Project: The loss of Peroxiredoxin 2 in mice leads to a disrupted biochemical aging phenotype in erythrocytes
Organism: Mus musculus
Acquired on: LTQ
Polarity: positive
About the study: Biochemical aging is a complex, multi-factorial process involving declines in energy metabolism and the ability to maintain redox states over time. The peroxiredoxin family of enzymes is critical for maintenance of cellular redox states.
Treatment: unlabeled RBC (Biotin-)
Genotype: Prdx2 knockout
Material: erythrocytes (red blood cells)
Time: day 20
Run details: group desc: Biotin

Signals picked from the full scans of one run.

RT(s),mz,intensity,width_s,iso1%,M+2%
373,861.4,3.6e4,3,-,-
373,482.0,3.3e4,4,-,-
373,660.4,2.9e4,7,-,-
373,797.6,2.5e4,5,75,-
373,537.4,2.5e4,6,-,-
373,490.2,2.4e4,4,-,-
373,416.1,2.4e4,3,-,-
373,456.1,2.4e4,8,-,-
373,259.1,2.3e4,8,-,-
373,519.7,2.3e4,4,-,-
373,290.1,2.2e4,17,-,-
373,509.4,2.1e4,4,-,-
373,389.3,2.1e4,8,-,-
373,316.9,2.0e4,4,-,-
373,870.1,2.0e4,7,-,-
373,462.2,1.8e4,4,-,-
373,768.8,1.6e4,2,-,-
373,778.6,1.5e4,8,-,-
373,754.0,1.5e4,5,-,-
373,520.7,1.4e4,7,-,-
373,105.1,1.2e4,4,-,-
373,625.6,1.2e4,3,-,-
373,558.9,1.1e4,4,-,-
373,223.1,5.7e4,22,-,-
373,426.2,5.3e4,11,-,-
373,888.2,5.0e4,3,78,-
373,800.7,4.1e4,3,-,-
373,100.2,3.9e4,36,-,-
373,331.9,2.7e4,9,-,-
373,584.0,2.7e4,6,-,-
373,864.3,2.6e4,4,-,-
373,844.5,1.7e4,4,-,-
373,486.3,1.3e4,5,-,-
373,522.6,1.3e4,4,-,-
373,523.5,1.2e4,5,-,-
374,164.1,5.8e4,10,-,-
374,179.1,5.1e4,19,-,-
374,432.4,3.9e4,6,-,-
374,483.2,3.8e4,3,-,-
374,528.2,3.5e4,9,-,-
374,461.2,3.0e4,4,-,-
374,930.1,2.0e4,6,-,-
374,803.6,2.0e4,4,-,-
374,315.1,2.0e4,13,-,-
374,428.4,2.0e4,4,-,-
374,761.7,2.0e4,3,-,-
374,809.9,2.0e4,4,-,-
374,548.3,2.0e4,6,-,-
374,530.3,1.9e4,8,-,-
374,534.3,1.8e4,6,-,-
374,463.1,1.7e4,2,-,-
374,663.6,1.7e4,6,-,-
374,448.2,1.5e4,4,-,-
374,277.3,1.5e4,5,-,-
374,815.9,1.4e4,5,-,-
374,825.5,6.1e4,6,-,-
374,445.3,5.9e4,3,37,-
374,861.9,4.1e4,2,-,-
374,498.3,3.4e4,3,-,-
374,382.2,3.3e4,2,-,-
374,529.2,2.7e4,8,-,-
374,742.1,2.7e4,5,-,-
374,507.3,2.6e4,3,-,-
374,720.6,2.5e4,2,-,-
374,524.4,2.3e4,4,-,-
374,504.2,2.3e4,11,-,-
374,327.6,2.2e4,6,-,-
374,344.1,2.1e4,3,-,-
374,472.2,1.9e4,4,-,-
374,282.2,1.7e4,2,-,-
374,688.5,1.7e4,5,-,-
374,380.2,1.5e4,12,-,-
374,613.3,1.4e4,4,-,-
374,594.0,1.2e4,3,-,-
374,642.4,1.2e4,6,-,-
374,862.9,6.1e4,3,-,-
374,861.0,5.6e4,2,76,-
374,329.9,5.2e4,16,-,-
374,438.4,5.1e4,2,-,-
374,356.3,4.4e4,10,-,-
374,450.1,4.0e4,6,-,-
374,744.5,3.8e4,5,-,-
374,360.3,3.7e4,8,-,-
374,280.1,3.5e4,23,-,-
374,719.9,2.8e4,2,-,-
374,838.5,2.8e4,5,-,-
374,695.4,2.6e4,4,-,-
374,239.2,2.5e4,8,-,-
374,749.7,2.2e4,4,-,-
374,548.7,2.1e4,3,-,-
374,370.3,1.9e4,5,-,-
374,602.2,1.6e4,6,-,-
374,916.3,1.3e4,5,-,-
374,809.1,8.8e3,6,-,-
374,119.2,8.7e3,4,-,-
375,824.8,6.1e4,4,-,-
375,442.4,5.1e4,3,35,-
375,437.3,5.1e4,3,-,-
375,479.1,4.9e4,6,30,-
375,232.1,3.9e4,15,-,-
